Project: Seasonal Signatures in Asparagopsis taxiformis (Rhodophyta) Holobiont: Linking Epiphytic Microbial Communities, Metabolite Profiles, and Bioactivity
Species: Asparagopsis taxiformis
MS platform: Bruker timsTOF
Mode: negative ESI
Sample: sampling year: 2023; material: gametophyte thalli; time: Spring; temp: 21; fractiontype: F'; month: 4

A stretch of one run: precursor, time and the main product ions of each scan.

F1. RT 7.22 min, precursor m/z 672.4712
# Large (30-100%)
126.905	418.662
# Medium (10-30%)
380.715	420.659	332.730
# Small (0-10%)
286.742	206.830	334.722	284.741	288.734	208.827	160.842	417.671	210.837	416.662	212.837	212.831	107.084

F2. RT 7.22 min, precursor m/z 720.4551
# Large (30-100%)
126.905	380.715
# Medium (10-30%)
334.726	332.729
# Small (0-10%)
464.650	286.739	212.841	338.733	284.737	206.832	214.837

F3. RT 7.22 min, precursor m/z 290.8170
# Large (30-100%)
126.905

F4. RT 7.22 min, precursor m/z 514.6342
# Large (30-100%)
126.905
# Small (0-10%)
100.847

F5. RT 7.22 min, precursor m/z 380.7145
# Large (30-100%)
126.905
# Medium (10-30%)
380.715

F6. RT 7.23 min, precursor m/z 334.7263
# Large (30-100%)
126.906	228.932	188.940

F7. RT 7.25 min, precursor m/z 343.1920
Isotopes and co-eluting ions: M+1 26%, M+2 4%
# Large (30-100%)
343.192

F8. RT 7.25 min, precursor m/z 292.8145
# Large (30-100%)
221.152	220.147	126.905	291.199

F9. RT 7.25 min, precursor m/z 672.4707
# Large (30-100%)
126.905
# Medium (10-30%)
418.660	380.714	420.658
# Small (0-10%)
332.730	286.738	334.728	284.746	160.843	208.830	206.832	416.663	288.740

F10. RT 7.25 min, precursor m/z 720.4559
# Large (30-100%)
126.905
# Medium (10-30%)
380.715	334.726	332.729
# Small (0-10%)
212.838	286.740	467.650	208.830

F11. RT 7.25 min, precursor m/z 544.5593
# Large (30-100%)
126.905
# Small (0-10%)
332.724	332.732	334.723	286.742

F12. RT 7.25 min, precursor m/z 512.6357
# Large (30-100%)
126.905

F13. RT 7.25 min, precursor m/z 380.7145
# Large (30-100%)
126.905
# Medium (10-30%)
380.715

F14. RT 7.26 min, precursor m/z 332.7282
# Large (30-100%)
126.904	332.732

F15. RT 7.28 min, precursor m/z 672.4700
# Large (30-100%)
126.905
# Medium (10-30%)
418.661	420.660	380.714	286.739	332.728	334.726
# Small (0-10%)
206.831	284.743	208.827	160.844	416.657	212.836

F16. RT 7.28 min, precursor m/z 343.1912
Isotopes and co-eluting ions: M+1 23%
# Large (30-100%)
343.192

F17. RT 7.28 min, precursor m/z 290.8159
# Large (30-100%)
126.905

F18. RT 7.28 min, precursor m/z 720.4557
# Large (30-100%)
126.905
# Medium (10-30%)
380.715	334.726	332.728
# Small (0-10%)
286.741	212.837

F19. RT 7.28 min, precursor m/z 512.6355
# Large (30-100%)
126.905

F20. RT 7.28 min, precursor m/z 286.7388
# Large (30-100%)
287.227

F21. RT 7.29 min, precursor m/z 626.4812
# Large (30-100%)
126.904
# Medium (10-30%)
418.661	332.728	420.655	160.845	334.728	286.739	374.672
# Small (0-10%)
372.672	158.844	288.741	338.730

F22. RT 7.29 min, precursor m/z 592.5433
# Large (30-100%)
126.905
# Small (0-10%)
334.729	380.714	332.725

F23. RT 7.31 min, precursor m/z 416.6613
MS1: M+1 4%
# Large (30-100%)
126.905
# Small (0-10%)
284.743

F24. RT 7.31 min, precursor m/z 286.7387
# Large (30-100%)
241.220	183.175

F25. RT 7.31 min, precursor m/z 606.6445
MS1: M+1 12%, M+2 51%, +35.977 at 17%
# Large (30-100%)
126.904	214.833
# Medium (10-30%)
160.844

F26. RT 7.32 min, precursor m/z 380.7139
# Large (30-100%)
126.905
# Medium (10-30%)
380.713
# Small (0-10%)
253.811

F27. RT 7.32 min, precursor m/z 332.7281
# Large (30-100%)
126.902

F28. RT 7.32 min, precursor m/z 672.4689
# Large (30-100%)
126.905
# Medium (10-30%)
418.660	420.659	380.713	332.728
# Small (0-10%)
286.739	334.728	284.742	416.662	208.830	206.831	288.736

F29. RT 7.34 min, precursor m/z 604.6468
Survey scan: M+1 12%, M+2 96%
# Large (30-100%)
126.905

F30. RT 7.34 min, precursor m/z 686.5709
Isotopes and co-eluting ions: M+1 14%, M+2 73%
# Large (30-100%)
126.906
# Medium (10-30%)
476.163

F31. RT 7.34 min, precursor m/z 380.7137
# Large (30-100%)
126.905
# Medium (10-30%)
380.714
# Small (0-10%)
182.823

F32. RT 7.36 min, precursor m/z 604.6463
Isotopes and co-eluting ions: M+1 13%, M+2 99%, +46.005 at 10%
# Large (30-100%)
126.905

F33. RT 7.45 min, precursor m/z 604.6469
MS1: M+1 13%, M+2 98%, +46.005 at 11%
# Large (30-100%)
126.903

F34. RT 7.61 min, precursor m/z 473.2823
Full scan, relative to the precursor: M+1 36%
# Large (30-100%)
473.279

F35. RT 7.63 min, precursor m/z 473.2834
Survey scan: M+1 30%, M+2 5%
# Large (30-100%)
473.285
# Medium (10-30%)
126.904

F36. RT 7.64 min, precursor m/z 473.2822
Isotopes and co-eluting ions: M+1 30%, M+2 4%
# Large (30-100%)
473.286
# Small (0-10%)
341.110	126.903

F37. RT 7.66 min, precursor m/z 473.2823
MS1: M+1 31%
# Large (30-100%)
473.283
# Medium (10-30%)
473.388

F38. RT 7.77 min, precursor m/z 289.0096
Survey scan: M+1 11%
# Large (30-100%)
126.905
# Small (0-10%)
203.072

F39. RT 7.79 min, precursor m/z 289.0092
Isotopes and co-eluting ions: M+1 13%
# Large (30-100%)
126.905
# Small (0-10%)
289.007

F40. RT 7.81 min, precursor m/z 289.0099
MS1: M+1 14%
# Large (30-100%)
126.905
# Medium (10-30%)
289.011

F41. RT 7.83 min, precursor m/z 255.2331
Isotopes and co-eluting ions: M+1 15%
# Large (30-100%)
255.231
# Medium (10-30%)
188.377

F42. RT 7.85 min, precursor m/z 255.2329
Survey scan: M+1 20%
# Large (30-100%)
255.233

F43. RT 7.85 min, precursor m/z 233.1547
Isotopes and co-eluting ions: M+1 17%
# Large (30-100%)
233.155

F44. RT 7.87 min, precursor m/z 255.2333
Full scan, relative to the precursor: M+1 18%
# Large (30-100%)
255.234

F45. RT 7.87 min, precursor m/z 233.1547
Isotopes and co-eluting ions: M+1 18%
# Large (30-100%)
233.154
# Small (0-10%)
136.109

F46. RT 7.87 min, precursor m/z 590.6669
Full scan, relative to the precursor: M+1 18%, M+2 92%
# Large (30-100%)
116.929	126.904

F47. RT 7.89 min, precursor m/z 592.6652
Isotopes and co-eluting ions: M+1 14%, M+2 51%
# Large (30-100%)
126.904

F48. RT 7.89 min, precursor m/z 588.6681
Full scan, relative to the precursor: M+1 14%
# Large (30-100%)
126.904	123.060

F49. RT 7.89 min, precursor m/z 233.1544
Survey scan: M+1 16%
# Large (30-100%)
233.154

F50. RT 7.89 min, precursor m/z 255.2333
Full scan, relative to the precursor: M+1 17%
# Large (30-100%)
255.234

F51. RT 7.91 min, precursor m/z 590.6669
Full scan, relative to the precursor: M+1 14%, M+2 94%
# Large (30-100%)
126.904

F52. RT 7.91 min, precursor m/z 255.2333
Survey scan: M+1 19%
# Large (30-100%)
255.232

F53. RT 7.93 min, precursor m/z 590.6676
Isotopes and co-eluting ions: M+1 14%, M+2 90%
# Large (30-100%)
126.906

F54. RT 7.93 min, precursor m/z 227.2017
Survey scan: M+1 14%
# Large (30-100%)
227.201
# Medium (10-30%)
188.942

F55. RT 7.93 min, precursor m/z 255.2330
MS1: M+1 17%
# Large (30-100%)
255.233
# Medium (10-30%)
255.245

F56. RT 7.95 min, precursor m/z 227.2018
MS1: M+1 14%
# Large (30-100%)
227.202
# Small (0-10%)
209.189

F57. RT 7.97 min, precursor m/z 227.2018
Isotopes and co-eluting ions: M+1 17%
# Large (30-100%)
227.202
# Small (0-10%)
126.906

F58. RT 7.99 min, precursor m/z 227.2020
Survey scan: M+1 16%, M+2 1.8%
# Large (30-100%)
227.202
# Small (0-10%)
112.983

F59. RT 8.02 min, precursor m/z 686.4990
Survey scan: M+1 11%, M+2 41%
# Large (30-100%)
126.905
# Small (0-10%)
162.840	284.743	288.743	286.741	207.821	428.764

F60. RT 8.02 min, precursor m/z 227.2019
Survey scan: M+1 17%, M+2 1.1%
# Large (30-100%)
227.203

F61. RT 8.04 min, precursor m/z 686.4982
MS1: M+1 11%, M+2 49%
# Large (30-100%)
126.905
# Small (0-10%)
286.740	240.750	238.751	288.739

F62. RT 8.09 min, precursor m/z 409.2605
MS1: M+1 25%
# Large (30-100%)
390.257

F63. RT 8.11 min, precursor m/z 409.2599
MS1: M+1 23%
# Large (30-100%)
390.258	389.252
